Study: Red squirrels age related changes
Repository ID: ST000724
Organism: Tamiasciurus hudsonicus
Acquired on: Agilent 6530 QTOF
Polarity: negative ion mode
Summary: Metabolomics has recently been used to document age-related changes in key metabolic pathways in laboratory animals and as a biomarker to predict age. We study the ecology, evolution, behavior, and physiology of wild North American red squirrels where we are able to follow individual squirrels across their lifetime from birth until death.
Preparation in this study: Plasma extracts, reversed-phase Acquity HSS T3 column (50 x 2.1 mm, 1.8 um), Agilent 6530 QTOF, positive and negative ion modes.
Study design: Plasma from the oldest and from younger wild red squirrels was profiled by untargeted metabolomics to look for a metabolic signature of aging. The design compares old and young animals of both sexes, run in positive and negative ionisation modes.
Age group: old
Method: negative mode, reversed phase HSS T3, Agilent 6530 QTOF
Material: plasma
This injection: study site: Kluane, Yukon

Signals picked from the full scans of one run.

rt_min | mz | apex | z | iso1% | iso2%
0.84 | 213.888 | 5.4e3 | - | - | -
0.84 | 215.885 | 4.3e3 | - | - | -
0.84 | 134.865 | 1.5e3 | - | - | -
0.85 | 132.867 | 1.4e3 | - | - | -
0.86 | 173.009 | 5.4e3 | - | - | -
0.86 | 270.090 | 5.0e3 | - | - | -
0.86 | 116.031 | 4.5e3 | - | - | -
0.86 | 378.078 | 3.2e3 | - | - | -
0.86 | 260.993 | 3.0e3 | - | - | -
0.86 | 172.025 | 1.6e3 | - | - | -
0.86 | 257.819 | 1.4e3 | - | - | -
0.86 | 269.233 | 1.4e3 | - | - | -
0.89 | 131.006 | 6.2e3 | - | - | -
0.89 | 162.798 | 5.7e3 | - | - | -
0.89 | 154.879 | 2.5e3 | - | - | -
0.89 | 273.032 | 2.3e3 | - | - | -
0.89 | 69.002 | 2.1e3 | - | - | -
0.89 | 164.795 | 2.0e3 | - | - | -
0.89 | 425.029 | 2.0e3 | - | - | -
0.89 | 181.018 | 1.4e3 | - | - | -
0.90 | 156.974 | 7.3e3 | - | - | -
0.90 | 160.801 | 6.8e3 | - | - | -
0.90 | 232.931 | 1.7e3 | - | - | -
0.90 | 305.897 | 1.6e3 | - | - | -
0.90 | 342.928 | 1.3e3 | - | - | -
0.90 | 112.948 | 4.2e3 | - | - | -
0.90 | 202.931 | 3.0e3 | - | - | -
0.90 | 161.004 | 1.7e3 | - | - | -
0.90 | 303.892 | 1.3e3 | - | - | -
0.91 | 163.971 | 4.9e3 | - | - | -
0.91 | 286.906 | 2.2e3 | - | - | -
0.91 | 297.967 | 2.0e3 | - | - | -
0.91 | 290.836 | 1.9e3 | - | - | -
0.91 | 359.959 | 1.8e3 | - | - | -
0.91 | 243.920 | 1.5e3 | - | - | -
0.92 | 247.943 | 7.1e3 | - | - | -
0.92 | 185.953 | 6.2e3 | - | - | -
0.92 | 218.024 | 6.2e3 | - | - | -
0.92 | 115.998 | 6.1e3 | - | - | -
0.92 | 352.021 | 3.1e3 | - | - | -
0.92 | 213.847 | 2.7e3 | - | - | -
0.92 | 187.950 | 2.6e3 | - | - | -
0.92 | 165.970 | 1.8e3 | - | - | -
0.93 | 264.926 | 3.4e3 | - | - | -
0.93 | 215.844 | 1.9e3 | - | - | -
0.93 | 317.986 | 1.7e3 | - | - | -
0.95 | 118.997 | 6.0e3 | - | - | -
0.95 | 335.067 | 2.6e3 | - | - | -
0.95 | 283.012 | 1.8e3 | - | - | -
0.96 | 86.974 | 6.4e3 | - | - | -
0.96 | 340.989 | 1.8e3 | - | - | -
0.96 | 168.978 | 1.7e3 | - | - | -
0.96 | 158.004 | 1.7e3 | - | - | -
0.96 | 232.987 | 2.2e3 | - | - | -
0.96 | 161.007 | 2.1e3 | - | - | -
0.96 | 136.995 | 1.8e3 | - | - | -
0.96 | 274.039 | 1.3e3 | - | - | -
0.97 | 225.019 | 4.3e3 | - | - | -
0.97 | 170.996 | 4.0e3 | - | - | -
0.97 | 424.099 | 3.6e3 | - | - | -
0.97 | 286.999 | 2.9e3 | - | - | -
0.97 | 306.012 | 1.3e3 | - | - | -
0.97 | 331.047 | 1.2e3 | - | - | -
0.98 | 280.006 | 4.9e3 | - | - | -
0.98 | 231.922 | 4.4e3 | - | - | -
0.98 | 202.983 | 3.5e3 | - | - | -
0.98 | 404.057 | 3.2e3 | 1 | 32 | -
0.98 | 383.082 | 3.2e3 | 1 | 29 | -
0.98 | 237.989 | 2.5e3 | - | - | -
0.98 | 232.936 | 2.3e3 | - | - | -
0.98 | 306.894 | 1.6e3 | - | - | -
0.99 | 174.000 | 5.8e3 | - | - | -
0.99 | 306.993 | 4.6e3 | - | - | -
0.99 | 160.021 | 3.6e3 | - | - | -
0.99 | 299.975 | 2.3e3 | - | - | -
0.99 | 334.057 | 2.1e3 | - | - | -
0.99 | 181.021 | 1.9e3 | - | - | -
0.99 | 350.002 | 1.7e3 | - | - | -
0.99 | 411.996 | 1.4e3 | - | - | -
0.99 | 209.937 | 1.3e3 | - | - | -
1.00 | 96.925 | 6.6e3 | - | - | -
1.00 | 148.003 | 4.3e3 | - | - | -
1.00 | 444.960 | 4.2e3 | 1 | 14 | -
1.00 | 158.990 | 3.8e3 | - | - | -
1.00 | 267.031 | 3.5e3 | - | - | -
1.00 | 229.040 | 3.1e3 | - | - | -
1.00 | 260.016 | 2.1e3 | - | - | -
1.00 | 154.974 | 1.8e3 | - | - | -
1.00 | 251.032 | 1.2e3 | - | - | -
1.02 | 217.031 | 5.6e3 | - | - | -
1.02 | 136.991 | 5.4e3 | - | - | -
1.02 | 133.049 | 3.0e3 | - | - | -
1.02 | 137.031 | 2.1e3 | - | - | -
1.02 | 335.049 | 2.0e3 | - | - | -
1.02 | 138.020 | 1.4e3 | - | - | -
1.02 | 241.053 | 1.3e3 | - | - | -
1.03 | 173.010 | 1.9e3 | - | - | -
1.03 | 328.963 | 1.8e3 | - | - | -
1.03 | 169.018 | 1.4e3 | - | - | -
1.05 | 172.965 | 2.1e3 | - | - | -
1.06 | 96.960 | 7.4e3 | - | - | -
1.06 | 280.044 | 4.2e3 | - | - | -
1.06 | 227.017 | 4.0e3 | - | - | -
1.06 | 160.061 | 3.7e3 | - | - | -
1.06 | 269.024 | 2.2e3 | - | - | -
1.06 | 234.953 | 1.4e3 | - | - | -
1.06 | 213.889 | 4.9e3 | - | - | -
1.06 | 162.838 | 3.5e3 | - | - | -
1.06 | 71.015 | 3.5e3 | - | - | -
1.07 | 225.062 | 5.4e3 | - | - | -
1.07 | 113.022 | 4.4e3 | - | - | -
1.07 | 160.841 | 3.7e3 | - | - | -
1.07 | 292.081 | 3.5e3 | - | - | -
1.07 | 215.886 | 3.4e3 | - | - | -
1.07 | 69.035 | 1.8e3 | - | - | -
1.07 | 164.836 | 1.3e3 | - | - | -
1.08 | 255.822 | 2.3e3 | - | - | -
1.08 | 257.819 | 2.2e3 | - | - | -
1.08 | 156.916 | 1.6e3 | - | - | -
1.08 | 276.962 | 1.3e3 | - | - | -
1.11 | 247.043 | 1.5e3 | - | - | -
1.11 | 216.910 | 3.1e3 | - | - | -
1.11 | 154.918 | 2.4e3 | - | - | -
1.11 | 169.041 | 2.4e3 | - | - | -
1.11 | 125.013 | 1.7e3 | - | - | -
1.12 | 303.052 | 1.8e3 | - | - | -
1.12 | 118.942 | 1.6e3 | - | - | -
1.13 | 101.024 | 2.0e3 | - | - | -
1.13 | 137.034 | 1.5e3 | - | - | -
1.14 | 131.036 | 1.5e3 | - | - | -
1.15 | 164.946 | 3.4e3 | - | - | -
1.15 | 145.038 | 3.1e3 | - | - | -
1.15 | 181.012 | 1.7e3 | - | - | -
1.16 | 248.995 | 1.3e3 | - | - | -
1.18 | 195.810 | 7.4e3 | - | - | -
1.19 | 199.804 | 4.0e3 | - | - | -
1.19 | 258.950 | 2.9e3 | - | - | -
1.20 | 281.856 | 2.2e3 | - | - | -
1.20 | 241.884 | 2.0e3 | - | - | -
1.20 | 196.959 | 1.5e3 | - | - | -
1.21 | 229.032 | 5.8e3 | - | - | -
1.21 | 269.070 | 1.9e3 | - | - | -
1.21 | 268.045 | 7.1e3 | - | - | -
1.21 | 167.002 | 4.6e3 | - | - | -
1.21 | 247.984 | 3.8e3 | - | - | -
1.21 | 288.878 | 3.8e3 | - | - | -
1.21 | 290.876 | 3.4e3 | 1 | 13 | -
1.21 | 164.012 | 1.9e3 | - | - | -
1.22 | 308.096 | 2.6e3 | 1 | 18 | 28
1.22 | 196.023 | 2.4e3 | - | - | -
1.22 | 408.055 | 1.4e3 | - | - | -
1.23 | 185.996 | 2.9e3 | - | - | -
1.23 | 244.054 | 1.6e3 | - | - | -
1.23 | 326.005 | 1.2e3 | - | - | -
1.24 | 288.119 | 2.5e3 | - | - | -
1.24 | 191.025 | 1.3e3 | - | - | -
1.25 | 255.821 | 1.7e3 | - | - | -
1.26 | 71.014 | 3.0e3 | - | - | -
1.26 | 258.952 | 2.9e3 | - | - | -
1.26 | 255.012 | 2.3e3 | - | - | -
1.26 | 234.951 | 1.3e3 | - | - | -
1.28 | 171.040 | 4.0e3 | - | - | -
1.28 | 173.009 | 3.6e3 | - | - | -
1.28 | 216.041 | 1.9e3 | - | - | -
1.28 | 207.049 | 1.4e3 | - | - | -
1.29 | 187.006 | 1.7e3 | - | - | -
1.29 | 125.020 | 1.5e3 | - | - | -
1.29 | 270.973 | 1.3e3 | - | - | -
1.30 | 155.014 | 2.3e3 | - | - | -
1.30 | 395.096 | 1.9e3 | - | - | -
1.30 | 139.000 | 1.8e3 | - | - | -
1.31 | 291.034 | 2.6e3 | - | - | -
1.31 | 206.987 | 1.4e3 | - | - | -
1.32 | 300.016 | 2.7e3 | - | - | -
1.32 | 360.128 | 1.6e3 | - | - | -
1.33 | 188.056 | 6.6e3 | - | - | -
1.33 | 342.057 | 4.2e3 | - | - | -
1.33 | 176.975 | 3.3e3 | - | - | -
1.33 | 300.996 | 1.5e3 | - | - | -
1.34 | 320.075 | 7.4e3 | 1 | 15 | -
1.34 | 383.122 | 5.6e3 | 1 | 26 | -
1.34 | 119.033 | 4.3e3 | - | - | -
1.34 | 238.024 | 3.5e3 | - | - | -
1.34 | 216.043 | 3.5e3 | - | - | -
1.34 | 99.009 | 3.4e3 | - | - | -
1.34 | 385.101 | 2.3e3 | - | - | -
1.34 | 314.987 | 1.8e3 | - | - | -
1.34 | 256.102 | 1.3e3 | - | - | -
1.34 | 218.044 | 1.3e3 | - | - | -
1.35 | 185.006 | 6.4e3 | - | - | -
1.35 | 306.056 | 4.1e3 | - | - | -
1.35 | 397.033 | 1.5e3 | - | - | -
1.35 | 61.989 | 1.5e3 | - | - | -
1.35 | 407.084 | 1.2e3 | - | - | -
1.36 | 248.053 | 5.6e3 | - | - | -
1.36 | 159.030 | 1.9e3 | - | - | -
1.36 | 136.991 | 5.0e3 | - | - | -
1.36 | 349.021 | 1.4e3 | - | - | -
1.36 | 328.961 | 1.3e3 | - | - | -
1.37 | 230.997 | 1.6e3 | - | - | -
1.38 | 341.029 | 7.2e3 | - | - | -
1.39 | 146.982 | 2.5e3 | - | - | -
1.39 | 311.050 | 2.3e3 | - | - | -
1.40 | 333.094 | 6.2e3 | - | - | -
1.40 | 260.026 | 2.6e3 | - | - | -
1.41 | 403.903 | 1.7e3 | - | - | -
1.41 | 188.046 | 1.6e3 | - | - | -
1.41 | 405.901 | 1.6e3 | - | - | -
1.41 | 273.071 | 1.5e3 | - | - | -
1.41 | 113.021 | 2.7e3 | - | - | -
1.41 | 269.085 | 1.5e3 | - | - | -
1.42 | 347.109 | 6.9e3 | 1 | 16 | -
1.42 | 156.916 | 1.3e3 | - | - | -
1.43 | 197.807 | 4.4e3 | - | - | -
1.43 | 147.028 | 3.8e3 | - | - | -
1.43 | 257.819 | 2.7e3 | - | - | -
1.44 | 227.075 | 1.9e3 | - | - | -
1.44 | 199.803 | 1.9e3 | - | - | -
1.46 | 162.996 | 3.9e3 | - | - | -
1.46 | 297.057 | 2.6e3 | - | - | -
1.46 | 269.081 | 1.7e3 | - | - | -
1.46 | 355.097 | 1.5e3 | - | - | -
1.46 | 393.102 | 2.1e3 | - | - | -
1.46 | 202.072 | 1.9e3 | - | - | -
1.46 | 142.050 | 1.6e3 | - | - | -
1.46 | 387.024 | 1.3e3 | - | - | -
1.47 | 283.103 | 4.8e3 | - | - | -
1.47 | 239.015 | 1.4e3 | - | - | -
1.47 | 387.021 | 1.3e3 | - | - | -
1.47 | 167.034 | 1.2e3 | - | - | -
1.49 | 230.072 | 2.9e3 | - | - | -
1.49 | 145.055 | 2.4e3 | - | - | -
1.49 | 291.040 | 1.8e3 | - | - | -
1.50 | 172.035 | 1.3e3 | - | - | -
1.51 | 231.048 | 3.9e3 | - | - | -
1.51 | 195.811 | 3.5e3 | - | - | -
1.51 | 331.114 | 1.2e3 | - | - | -
1.51 | 164.836 | 4.8e3 | - | - | -
1.51 | 103.132 | 2.1e3 | - | - | -
1.51 | 141.013 | 1.4e3 | - | - | -
1.52 | 231.045 | 4.2e3 | - | - | -
1.52 | 207.085 | 3.8e3 | - | - | -
1.52 | 188.004 | 3.4e3 | - | - | -
1.52 | 139.016 | 2.9e3 | - | - | -
1.52 | 228.053 | 2.3e3 | - | - | -
1.52 | 173.045 | 1.7e3 | - | - | -
1.53 | 217.031 | 6.1e3 | - | - | -
1.53 | 256.116 | 6.0e3 | - | - | -
1.53 | 290.930 | 3.2e3 | 1 | 13 | 105
1.53 | 418.142 | 1.6e3 | - | - | -
1.53 | 239.020 | 1.5e3 | - | - | -
1.54 | 73.030 | 7.2e3 | - | - | -
1.54 | 389.186 | 4.5e3 | 1 | 16 | -
1.54 | 216.043 | 1.8e3 | - | - | -
1.54 | 311.136 | 1.4e3 | - | - | -
1.55 | 333.053 | 1.4e3 | - | - | -
1.56 | 174.077 | 2.8e3 | - | - | -
1.56 | 154.918 | 2.2e3 | - | - | -
1.56 | 199.027 | 1.7e3 | - | - | -
1.56 | 324.103 | 1.4e3 | - | - | -
1.56 | 359.099 | 1.5e3 | - | - | -
1.56 | 191.019 | 1.3e3 | - | - | -
1.56 | 141.010 | 1.3e3 | - | - | -
1.59 | 245.060 | 3.1e3 | - | - | -
1.59 | 338.182 | 1.4e3 | - | - | -
1.60 | 253.092 | 4.0e3 | - | - | -
1.60 | 279.040 | 2.3e3 | - | - | -
1.61 | 188.046 | 3.6e3 | - | - | -
1.61 | 133.050 | 2.9e3 | - | - | -
1.61 | 265.989 | 1.7e3 | - | - | -
1.61 | 242.100 | 1.3e3 | - | - | -
1.61 | 147.065 | 5.0e3 | - | - | -
1.61 | 165.036 | 3.0e3 | - | - | -
1.61 | 266.057 | 1.9e3 | - | - | -
1.61 | 351.076 | 1.8e3 | - | - | -
1.61 | 254.952 | 1.5e3 | - | - | -
1.62 | 255.959 | 4.4e3 | - | - | -
1.62 | 283.161 | 3.5e3 | 1 | 23 | -
1.62 | 257.956 | 2.9e3 | - | - | -
1.62 | 547.330 | 2.1e3 | 1 | 35 | -
1.62 | 462.239 | 2.1e3 | 1 | 36 | -
1.62 | 250.034 | 2.1e3 | - | - | -
1.62 | 226.074 | 2.0e3 | - | - | -
1.62 | 310.152 | 1.7e3 | - | - | -
1.62 | 361.105 | 1.6e3 | - | - | -
1.62 | 260.044 | 1.5e3 | - | - | -
1.62 | 576.283 | 1.3e3 | 1 | 29 | -
1.62 | 190.054 | 1.3e3 | - | - | -
1.63 | 162.053 | 1.8e3 | - | - | -
1.63 | 377.152 | 1.5e3 | - | - | -
1.63 | 351.146 | 1.2e3 | - | - | -
1.64 | 335.063 | 1.9e3 | - | - | -
1.65 | 269.083 | 1.7e3 | - | - | -
1.69 | 208.973 | 1.4e3 | - | - | -
1.70 | 164.944 | 3.2e3 | - | - | -
1.71 | 197.050 | 3.4e3 | - | - | -
1.71 | 199.805 | 2.1e3 | - | - | -
1.72 | 255.822 | 4.7e3 | 1 | 9 | 101
1.72 | 227.067 | 1.9e3 | - | - | -
1.72 | 187.026 | 1.8e3 | - | - | -
1.73 | 273.072 | 4.1e3 | - | - | -
1.73 | 128.054 | 3.6e3 | - | - | -
1.74 | 331.115 | 1.5e3 | - | - | -
1.77 | 229.902 | 2.1e3 | - | - | -
1.80 | 312.095 | 1.2e3 | - | - | -
1.81 | 229.069 | 3.0e3 | - | - | -
1.81 | 371.121 | 3.8e3 | 1 | 31 | -
1.81 | 221.071 | 3.1e3 | - | - | -
1.81 | 227.904 | 3.0e3 | - | - | -
1.81 | 302.066 | 2.2e3 | - | - | -
1.82 | 161.045 | 3.4e3 | - | - | -
1.82 | 393.102 | 3.0e3 | 1 | 20 | -
1.83 | 219.077 | 4.6e3 | - | - | -
1.84 | 287.913 | 1.4e3 | - | - | -
1.86 | 283.091 | 1.4e3 | - | - | -
1.86 | 365.041 | 5.5e3 | 1 | 15 | 11
1.87 | 282.084 | 6.8e3 | - | - | -
1.87 | 387.021 | 3.6e3 | - | - | -
1.87 | 557.138 | 3.0e3 | 1 | 43 | -
1.87 | 357.103 | 2.0e3 | - | - | -
1.87 | 318.063 | 2.0e3 | - | - | -
1.87 | 403.047 | 1.6e3 | - | - | -
1.87 | 550.164 | 1.5e3 | - | - | -
1.87 | 379.086 | 1.5e3 | - | - | -
1.88 | 325.032 | 5.5e3 | 1 | 18 | 41
1.88 | 428.126 | 2.1e3 | - | - | -
1.89 | 228.035 | 3.0e3 | - | - | -
1.89 | 259.816 | 1.7e3 | - | - | -
1.90 | 129.019 | 1.7e3 | - | - | -
1.91 | 197.055 | 2.3e3 | - | - | -
1.91 | 320.886 | 1.7e3 | - | - | -
1.91 | 196.021 | 1.4e3 | - | - | -
1.92 | 322.884 | 1.6e3 | - | - | -
1.92 | 292.140 | 1.6e3 | - | - | -
1.93 | 228.032 | 3.3e3 | - | - | -
1.93 | 218.003 | 1.8e3 | - | - | -
1.97 | 213.889 | 1.7e3 | - | - | -
1.99 | 180.972 | 1.3e3 | - | - | -
2.01 | 121.029 | 1.4e3 | - | - | -
2.10 | 142.051 | 5.7e3 | - | - | -
2.10 | 157.046 | 1.5e3 | - | - | -
2.11 | 203.055 | 3.6e3 | - | - | -
2.11 | 256.104 | 1.7e3 | - | - | -
2.11 | 199.022 | 1.6e3 | - | - | -
2.12 | 213.038 | 1.2e3 | - | - | -
2.14 | 87.009 | 1.7e3 | - | - | -
2.15 | 127.039 | 1.3e3 | - | - | -
2.18 | 147.066 | 2.2e3 | - | - | -
2.21 | 174.956 | 3.7e3 | - | - | -
2.21 | 265.036 | 1.6e3 | - | - | -
2.23 | 190.050 | 5.9e3 | 1 | 17 | -
2.24 | 275.064 | 4.1e3 | 1 | 18 | -
2.27 | 116.044 | 4.5e3 | - | - | -
2.30 | 117.054 | 3.1e3 | - | - | -
2.31 | 167.047 | 3.8e3 | - | - | -
2.33 | 172.998 | 2.7e3 | - | - | -
2.35 | 183.027 | 4.9e3 | 1 | 9 | -
2.36 | 283.069 | 1.3e3 | - | - | -
2.37 | 118.903 | 1.2e3 | - | - | -
2.41 | 190.928 | 1.4e3 | - | - | -
2.41 | 270.120 | 2.5e3 | - | - | -
2.43 | 207.836 | 2.1e3 | - | - | -
2.45 | 205.839 | 2.1e3 | - | - | -
2.46 | 180.972 | 1.4e3 | - | - | -
2.49 | 232.976 | 1.9e3 | - | - | -
2.49 | 275.056 | 1.6e3 | - | - | -
2.50 | 310.001 | 1.5e3 | - | - | -
2.51 | 289.944 | 4.5e3 | - | - | -
2.51 | 291.941 | 2.9e3 | 1 | 17 | -
2.51 | 290.009 | 1.6e3 | - | - | -
2.51 | 188.092 | 1.5e3 | - | - | -
2.51 | 215.098 | 1.2e3 | - | - | -
2.51 | 215.033 | 5.9e3 | 1 | 9 | 46
2.51 | 445.119 | 2.3e3 | - | - | -
2.51 | 344.133 | 2.2e3 | - | - | -
2.52 | 257.078 | 3.9e3 | - | - | -
2.52 | 203.003 | 3.3e3 | - | - | -
2.52 | 326.911 | 1.7e3 | - | - | -
2.52 | 303.081 | 1.4e3 | - | - | -
2.52 | 111.020 | 1.4e3 | - | - | -
2.53 | 295.051 | 4.1e3 | - | - | -
2.53 | 224.028 | 2.8e3 | - | - | -
2.53 | 422.156 | 1.7e3 | 1 | 36 | -
2.53 | 129.018 | 1.4e3 | - | - | -
2.54 | 419.046 | 2.2e3 | - | - | -
2.55 | 324.913 | 1.6e3 | - | - | -
2.55 | 276.084 | 1.5e3 | - | - | -
2.55 | 170.009 | 1.5e3 | - | - | -
2.55 | 538.193 | 1.2e3 | 1 | 30 | -
2.56 | 331.128 | 2.5e3 | - | - | -
2.56 | 300.046 | 2.1e3 | - | - | -
2.56 | 207.049 | 1.4e3 | - | - | -
2.56 | 289.139 | 1.3e3 | - | - | -
2.56 | 260.059 | 4.4e3 | 1 | 17 | -
2.56 | 419.117 | 2.9e3 | 1 | 26 | -
2.56 | 147.047 | 2.8e3 | 1 | 17 | -
2.56 | 161.045 | 2.7e3 | 1 | 15 | -
2.56 | 352.132 | 2.4e3 | 1 | 25 | -
2.56 | 413.103 | 2.1e3 | - | - | -
2.56 | 290.012 | 1.8e3 | - | - | -
